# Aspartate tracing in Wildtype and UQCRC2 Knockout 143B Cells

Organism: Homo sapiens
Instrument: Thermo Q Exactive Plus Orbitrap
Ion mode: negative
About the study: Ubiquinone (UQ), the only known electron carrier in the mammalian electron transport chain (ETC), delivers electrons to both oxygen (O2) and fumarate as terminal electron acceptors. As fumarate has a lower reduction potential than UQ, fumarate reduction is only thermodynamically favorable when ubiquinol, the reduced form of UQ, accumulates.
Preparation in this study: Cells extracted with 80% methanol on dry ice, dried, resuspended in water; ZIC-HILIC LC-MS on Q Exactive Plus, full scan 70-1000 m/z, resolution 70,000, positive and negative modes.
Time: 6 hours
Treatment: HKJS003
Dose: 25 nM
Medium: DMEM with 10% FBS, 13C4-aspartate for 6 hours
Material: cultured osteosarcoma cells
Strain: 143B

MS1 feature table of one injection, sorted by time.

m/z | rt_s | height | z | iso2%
197.154 | 815 | 3.9e4 | - | -
198.113 | 815 | 2.9e4 | - | -
136.050 | 817 | 6.8e4 | - | -
187.061 | 817 | 4.4e4 | - | -
164.115 | 817 | 3.9e4 | - | -
168.910 | 817 | 3.4e4 | - | -
173.045 | 817 | 3.2e4 | - | -
146.035 | 817 | 3.0e4 | - | -
177.902 | 817 | 2.9e4 | - | -
93.030 | 817 | 2.3e4 | - | -
192.022 | 817 | 2.3e4 | - | -
110.035 | 818 | 4.3e4 | - | -
186.077 | 818 | 4.0e4 | - | -
130.040 | 820 | 7.3e4 | - | -
156.894 | 820 | 2.9e4 | - | -
198.077 | 820 | 2.8e4 | - | -
158.892 | 820 | 2.5e4 | - | -
198.923 | 820 | 2.4e4 | - | -
157.129 | 821 | 6.2e4 | - | -
107.024 | 821 | 5.7e4 | - | -
137.023 | 821 | 3.8e4 | - | -
77.968 | 821 | 3.3e4 | - | -
100.003 | 821 | 2.6e4 | - | -
186.157 | 821 | 2.5e4 | - | -
126.091 | 821 | 2.5e4 | - | -
93.008 | 823 | 3.9e4 | - | -
195.138 | 823 | 3.0e4 | - | -
195.102 | 823 | 2.3e4 | - | -
98.023 | 824 | 2.2e5 | - | -
145.051 | 824 | 1.8e5 | - | -
122.035 | 824 | 1.6e5 | - | -
148.050 | 824 | 1.3e5 | - | -
91.029 | 824 | 1.3e5 | - | -
92.024 | 824 | 1.1e5 | - | -
120.055 | 824 | 1.1e5 | - | -
134.035 | 824 | 8.7e4 | - | -
118.040 | 824 | 8.6e4 | - | -
105.044 | 824 | 8.1e4 | - | -
162.066 | 824 | 7.7e4 | - | -
133.051 | 824 | 7.1e4 | - | -
150.066 | 824 | 6.9e4 | - | -
175.061 | 824 | 6.7e4 | - | -
157.129 | 824 | 5.7e4 | - | -
124.050 | 824 | 5.6e4 | - | -
125.034 | 824 | 5.6e4 | - | -
147.066 | 824 | 5.3e4 | - | -
144.055 | 824 | 5.2e4 | - | -
189.077 | 824 | 4.9e4 | - | -
160.050 | 824 | 4.6e4 | - | -
119.024 | 824 | 4.3e4 | - | -
99.019 | 824 | 4.0e4 | - | -
97.039 | 824 | 3.6e4 | - | -
149.060 | 824 | 3.0e4 | - | -
228.088 | 824 | 2.6e4 | - | -
146.071 | 824 | 2.6e4 | - | -
183.066 | 824 | 2.5e4 | - | -
196.975 | 825 | 5.6e4 | - | -
94.992 | 827 | 1.6e5 | - | -
158.943 | 827 | 3.6e4 | - | -
179.070 | 827 | 2.6e4 | - | -
157.115 | 828 | 5.7e4 | - | -
150.055 | 828 | 2.7e4 | - | -
157.129 | 830 | 6.4e4 | - | -
108.020 | 830 | 4.0e4 | - | -
141.091 | 831 | 2.2e5 | - | -
94.992 | 831 | 1.7e5 | - | -
137.096 | 831 | 3.5e4 | - | -
125.899 | 831 | 3.0e4 | - | -
177.902 | 831 | 2.8e4 | - | -
157.116 | 833 | 5.8e4 | - | -
142.086 | 833 | 4.4e4 | - | -
196.928 | 833 | 3.9e4 | - | -
143.034 | 833 | 3.0e4 | - | -
154.050 | 833 | 2.6e4 | - | -
120.044 | 833 | 2.5e4 | - | -
255.245 | 835 | 3.4e4 | - | -
141.091 | 836 | 1.9e5 | - | -
133.086 | 836 | 2.8e4 | - | -
72.008 | 836 | 2.3e4 | - | -
97.064 | 836 | 2.3e4 | - | -
179.055 | 837 | 3.3e4 | - | -
108.020 | 837 | 3.1e4 | - | -
127.050 | 837 | 2.9e4 | - | -
165.054 | 837 | 2.9e4 | - | -
141.018 | 837 | 2.8e4 | - | -
144.102 | 837 | 2.3e4 | - | -
156.102 | 839 | 3.3e4 | - | -
99.080 | 839 | 2.9e4 | - | -
153.054 | 839 | 2.8e4 | - | -
255.246 | 840 | 4.1e4 | - | -
156.138 | 840 | 2.7e4 | - | -
186.157 | 840 | 2.6e4 | - | -
164.107 | 840 | 2.3e4 | - | -
108.019 | 842 | 3.0e4 | - | -
122.966 | 842 | 2.8e4 | - | -
120.044 | 842 | 2.8e4 | - | -
187.106 | 842 | 2.8e4 | - | -
144.065 | 842 | 2.7e4 | - | -
188.100 | 842 | 2.4e4 | - | -
126.029 | 842 | 2.4e4 | - | -
